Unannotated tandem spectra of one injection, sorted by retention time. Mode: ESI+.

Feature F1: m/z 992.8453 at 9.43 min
974.8289|100;992.8347|81;548.5359|15;
264.2681|7;530.5253|5;894.6808|4

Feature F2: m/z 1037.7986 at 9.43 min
1019.8595|100;593.5677|15;427.3051|10;
592.5618|10;428.3085|6;611.5779|5;
575.5579|5;610.5770|3;894.6859|3

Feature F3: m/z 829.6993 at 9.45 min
829.6976|100;811.6812|12;59.0631|10;
184.0729|4;649.6310|3;631.6182|3;
812.6404|1;264.2666|1;794.6856|1;
602.5163|1;827.0319|1;618.0048|1;
812.6921|1;648.6240|1;265.2695|1;
667.6401|1

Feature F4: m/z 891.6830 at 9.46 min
592.4978|100;618.5131|68;591.4948|55;
602.5211|55;578.5203|54;576.5051|46;
604.5347|45;856.7404|41;874.7466|40;
577.5120|34;617.5165|32;590.4538|27;
575.4999|23;603.5302|22;601.5165|20;
504.3388|17;620.5302|16;574.4858|13;
872.7019|13;594.5121|12;707.5024|11;
689.6425|9;596.4775|8;593.5110|8;
619.5148|6;573.4818|6;600.5026|5;
888.8163|4;887.7288|4;337.2716|4;
606.5541|4;595.4759|4;873.6969|4;
339.2908|3;279.2286|3;873.7258|3

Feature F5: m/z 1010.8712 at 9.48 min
992.8417|100;574.5506|16;592.5627|12;
264.2680|5

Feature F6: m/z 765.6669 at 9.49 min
765.6660|100;59.0633|14;578.5150|4;
580.5281|3;579.5279|2;465.3891|2;
490.4119|2;576.4935|2;763.2183|2;
580.5483|1;520.4402|1;706.5569|1;
494.4148|1;577.5168|1;466.3943|1;
748.6400|1;705.5499|1;647.5367|1;
604.5185|1;577.4974|1;576.5345|1;
519.4313|1;624.5353|1

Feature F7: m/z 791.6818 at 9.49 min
791.6797|100;606.5484|94;605.5494|12;
604.5226|5;59.0634|5;184.0740|4;
195.0390|4;493.4143|4;603.5170|4;
494.4216|4;492.3984|3

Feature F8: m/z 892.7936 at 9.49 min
892.7877|100;857.7551|96;575.5001|95;
601.5172|79;577.5170|64;603.5327|54;
875.7676|27;573.4906|8;839.7443|7;
593.5060|6;619.5202|6;592.4995|3;
833.6010|3;605.5426|3;591.4962|3

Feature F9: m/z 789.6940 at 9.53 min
602.5209|100;184.0729|81;492.4138|48;
490.3957|45;574.4896|38;491.4084|27;
601.5170|26;576.5034|26;604.5347|24;
489.3921|23;772.6471|21;518.4276|19;
548.4715|17;578.5177|14;517.4232|14;
573.4849|14;522.4610|11;575.5018|10;
547.4720|10;600.5044|9;516.4166|9;
544.4423|9;550.4937|9;494.4313|8;
185.0758|7;520.4421|7;521.4551|6;
754.6365|6;577.5147|6;515.4047|6;
545.4557|5;572.4730|5;546.4581|5;
603.5357|5;337.2714|4;787.1245|4

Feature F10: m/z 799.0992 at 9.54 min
411.0452|100;217.0176|64;605.0715|32;
799.0978|14;587.0586|7

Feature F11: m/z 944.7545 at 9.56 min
944.7546|100;886.7230|13;599.5020|11;
491.3727|9;909.7852|8;799.6689|6;
781.6339|5;501.3921|4;601.5172|3;
759.6321|3;788.6434|3;801.6876|3;
569.3340|2;493.3914|2;771.6179|2;
531.4000|2;627.5253|1;798.6544|1;
927.7879|1;597.4908|1;603.5271|1;
787.6417|1;503.4104|1;742.5994|1;
184.0719|1;629.5444|1;359.3151|1;
769.5962|1;782.6496|1;770.6237|1;
844.6498|1;489.3583|1;823.6775|1;
881.7010|1;615.4945|1;761.6489|1

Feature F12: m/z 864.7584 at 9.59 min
864.7565|100;591.4948|73;847.7310|26;
577.5161|21;565.4796|16;551.4999|14;
597.4846|6;549.4855|5;599.4982|5;
593.5109|3;563.4601|2;567.4361|2;
619.5236|2

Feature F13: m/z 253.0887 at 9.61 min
195.0365|100;116.9689|75;59.0637|44;
253.0905|9;134.9791|7

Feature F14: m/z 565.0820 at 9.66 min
371.0533|100;195.0362|28;329.0062|13;
565.0779|8;310.9960|5

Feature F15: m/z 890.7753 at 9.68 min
890.7737|100;591.4965|39;617.5100|36;
873.7476|27;575.4981|22;577.5168|16;
603.5294|13;855.7352|6;593.5100|6;
619.5272|6;589.4816|4;599.4992|3;
573.4839|3;601.5153|2;279.2301|1;
545.4497|1

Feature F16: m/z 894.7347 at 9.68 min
577.5165|100;835.6133|84;603.5311|55;
711.6230|50;549.4849|26;599.4910|25;
877.7169|24;598.4904|23;859.7678|22;
575.4998|17;597.4794|17;877.7809|14;
689.6392|14;596.4717|11;605.5444|10;
465.3525|10;749.6482|10;467.3726|9;
709.6193|8;738.6157|5;477.3921|5;
621.5418|5;579.5306|5;146.9813|5;
493.3895|4

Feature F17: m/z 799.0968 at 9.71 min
411.0461|100;217.0176|61;605.0710|35;
799.1052|18;587.0527|6;393.0381|4;
491.4031|3

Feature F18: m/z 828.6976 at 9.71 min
828.7003|100;810.6711|24;599.4995|12;
531.4373|12;601.5152|9;811.6790|9;
648.6248|8;810.7664|7;630.6129|6;
821.6597|6;587.5001|4;571.4674|4;
533.4502|4;573.4853|4;264.2674|3;
529.4224|3;561.4881|3;557.4489|2;
559.4677|2;543.4422|2;793.6767|2;
528.5152|2;569.4510|2;337.2715|2;
585.4833|1;545.4524|1;632.6232|1;
768.5078|1;618.6296|1;687.6243|1;
263.2338|1;741.4871|1;555.4390|1;
741.4632|1;262.2533|1

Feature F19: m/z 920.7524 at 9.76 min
920.7510|100;603.5316|33;575.5001|20;
885.7816|16;601.5170|14;605.5452|11;
491.3716|9;764.6393|7;775.6636|7;
467.3715|6;735.6321|6;903.7933|5;
465.3536|4;493.3879|4;577.5170|4;
757.6365|4;621.5325|3;501.3911|3;
477.3920|3;604.5331|3;503.4090|3;
763.6282|3;620.5275|2;774.6523|2;
262.2289|2;574.4929|2;720.6083|2;
651.5405|2;619.5248|2;479.4088|2;
507.3778|2;573.4849|2;439.3749|1;
462.3672|1;777.6824|1;745.5909|1

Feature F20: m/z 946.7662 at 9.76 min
946.7661|100;601.5159|23;491.3714|14;
801.6795|13;493.3864|11;783.6470|10;
790.6505|8;761.6471|8;503.4082|7;
501.3917|7;599.5012|3;505.4229|3;
789.6433|3;603.5275|3;507.3660|3;
800.6732|3;677.5578|2;600.5057|2;
465.3937|2;262.2281|2;533.4172|2;
911.8026|2;846.6765|2;746.6265|2;
617.5121|2;502.3995|1;339.2868|1;
771.6136|1;531.4037|1;744.6313|1;
773.6271|1;784.6550|1;463.3811|1;
449.3611|1;629.5450|1;833.6675|1

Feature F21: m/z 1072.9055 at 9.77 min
1072.9012|100;1054.8933|79;628.5986|13;
1060.8711|7;630.6193|4;264.2690|3;
610.5830|3;624.6295|3

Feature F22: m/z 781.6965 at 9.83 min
781.6934|100;746.6194|18;59.0624|9;
728.6077|5;764.6096|5;579.5091|4;
779.1371|4;598.5457|4;764.6625|4;
580.5223|4;223.0524|2;482.4163|2;
481.4047|2;476.3212|2;677.6362|2;
619.6028|2;389.3069|2;566.5214|2;
764.6254|2;417.3344|2;591.5132|1;
575.4913|1;551.4951|1;537.4588|1;
510.4536|1;221.0440|1;390.3086|1;
481.4240|1;579.5554|1;537.4800|1;
507.4050|1;722.5163|1;392.2894|1;
313.2733|1;223.0777|1;393.0341|1

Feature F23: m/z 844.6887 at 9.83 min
827.7018|100;547.4637|89;573.4797|76;
546.4583|57;575.4951|56;572.4733|45;
599.4960|40;601.5098|39;549.4779|38;
548.4741|38;545.4525|36;574.4889|35;
184.0737|27;571.4675|25;603.5233|25;
600.5048|24;598.4901|19;602.5210|17;
809.6840|15;544.4418|13;577.5064|12;
576.5035|11;570.4598|7;842.0134|7;
597.4847|5;338.2768|5;261.2222|4;
337.2744|4;659.5970|4;263.2364|4;
262.2239|3;543.4388|3

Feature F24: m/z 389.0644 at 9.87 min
195.0365|100;116.9688|31;371.0555|18;
389.0650|5;134.9786|5

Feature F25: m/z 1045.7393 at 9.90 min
195.0357|100;1045.7323|45;116.9678|5

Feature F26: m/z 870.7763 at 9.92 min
853.7186|100;601.5153|99;573.4818|87;
571.4695|56;599.4960|39;575.4932|32;
572.4739|32;574.4891|24;603.5224|22;
598.4878|20;600.5050|16;602.5201|15;
597.4800|13;835.7043|11;570.4617|9;
184.0735|7;867.9468|6;549.4780|6;
548.4760|6;339.2871|5;337.2715|5;
596.4734|4;577.5054|4;576.5029|3;
263.2371|3

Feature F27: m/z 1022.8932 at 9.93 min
1004.8774|100;195.0360|51;1022.8892|47;
604.5992|16;264.2696|7;586.5898|5;
196.0389|5;622.6122|4

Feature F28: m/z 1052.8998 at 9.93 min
1034.8931|100;1052.8956|50;858.6846|13;
616.5982|11;634.6068|11;264.2694|5;
1030.8859|4;651.6439|4

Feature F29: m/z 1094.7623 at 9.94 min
900.7348|100;1094.7653|30;1076.9292|15;
1059.9210|5;184.0734|4;195.0359|4

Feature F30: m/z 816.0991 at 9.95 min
184.0734|100;798.7681|6;516.5186|5;
797.6610|4;428.0155|3;518.5466|3;
518.5258|3

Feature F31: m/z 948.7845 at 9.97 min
948.7786|100;603.5314|25;493.3865|24;
803.6940|12;503.4076|12;601.5159|11;
491.3720|7;792.6657|7;763.6653|6;
505.4238|6;785.6578|5;507.3660|4;
509.3815|4;679.5707|3;465.3921|3;
761.6494|3;449.3624|2;802.6874|2;
504.4166|2;339.2900|2;533.4164|2;
791.6582|2;381.2987|2;602.5244|2;
748.6401|2;463.3747|2;265.2532|1;
617.5092|1;677.5565|1;848.6970|1;
773.6251|1;772.6418|1;549.4175|1;
771.6093|1;790.6503|1;619.5294|1

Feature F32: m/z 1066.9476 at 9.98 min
1048.9021|100;872.7040|36;648.6227|17;
640.6191|13;630.6125|10;622.6098|6;
602.5823|5;620.5931|5;401.2878|4;
264.2680|4;666.6399|4

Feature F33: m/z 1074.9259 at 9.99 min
1074.9160|100;1056.9072|86;630.6142|17;
612.6010|6;264.2677|5;427.3028|3;
648.6255|3

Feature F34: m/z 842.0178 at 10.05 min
184.0727|100;842.0204|76;575.5043|56;
544.5375|37;561.4838|37;629.9691|31;
563.4945|27;824.0223|27;535.4719|22;
547.4678|19;542.5190|17;589.5004|16;
509.4550|16;833.5073|13;806.7116|13;
547.4933|11;838.9844|11;549.4885|10;
121.0980|9;743.0105|9;550.4827|9;
507.4361|8;503.4838|8;571.4630|8;
823.6872|8;823.7509|8;662.6863|7;
630.0076|7;587.4772|7;568.4938|7;
551.4914|7;533.4741|6;250.2499|6;
824.6848|5;824.7537|5;823.7164|5

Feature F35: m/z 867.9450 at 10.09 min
566.4564|100;578.5069|95;601.4909|90;
594.5554|77;853.7111|77;832.7820|76;
563.7659|75;808.5765|75;612.8674|59;
611.8604|52;864.9671|46;853.7427|46;
684.6089|41;593.5338|38;580.5297|38;
565.7915|37;564.7839|37;850.7247|31;
88.0757|24;563.7952|19;599.5005|13;
578.5353|13

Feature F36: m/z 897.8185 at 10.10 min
880.7365|100;600.5001|92;599.4965|75;
598.4861|49;602.5156|46;601.5156|36;
597.4832|35;862.7305|18;263.2370|9;
894.8903|8;261.2218|8;337.2737|7;
338.2776|4;264.2407|4;262.2252|3;
879.7368|3;245.2264|3;339.2890|3

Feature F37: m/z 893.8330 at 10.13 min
828.6586|100;876.7637|77;858.7027|70;
578.5150|42;88.0762|37;825.6906|36;
620.5143|29;577.5061|26;523.4656|26;
576.3782|24;550.4786|22;833.7260|21;
605.5479|21;619.5278|17;858.7679|12;
879.7676|12;549.4901|11;879.7418|11;
116.1061|10;580.5219|10;846.6470|9;
833.6995|9;825.6505|9;89.0819|9;
606.5431|8;603.5229|8;594.5090|8;
576.4996|8;551.4783|7;117.1038|6;
876.8156|6;846.6778|6;834.6024|6;
146.9810|5;575.4818|5;90.0789|4

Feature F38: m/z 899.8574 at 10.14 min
602.5137|100;882.7495|94;601.5081|93;
600.5014|77;599.4954|44;603.5228|30;
604.5253|25;598.4871|15;864.7382|9;
896.8876|5;263.2341|4

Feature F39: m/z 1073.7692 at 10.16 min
195.0361|100;1073.7583|68;116.9683|4

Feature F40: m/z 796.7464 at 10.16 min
523.4609|100;551.4911|84;522.4563|83;
550.4892|67;525.4734|48;524.4716|42;
579.5240|32;497.4446|27;496.4426|27;
521.4550|25;578.5205|20;549.4870|16;
495.4382|11;553.5106|10;552.5047|10;
577.5168|5;779.7060|3

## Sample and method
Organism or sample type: Mus musculus
Strain: BTBR
Time: 36 weeks of age
Material: sciatic nerve
Genotype: ob/+ heterozygote
Treatment: high-fat diet (54% kcal lard)
Method: QTOF positive mode
Title: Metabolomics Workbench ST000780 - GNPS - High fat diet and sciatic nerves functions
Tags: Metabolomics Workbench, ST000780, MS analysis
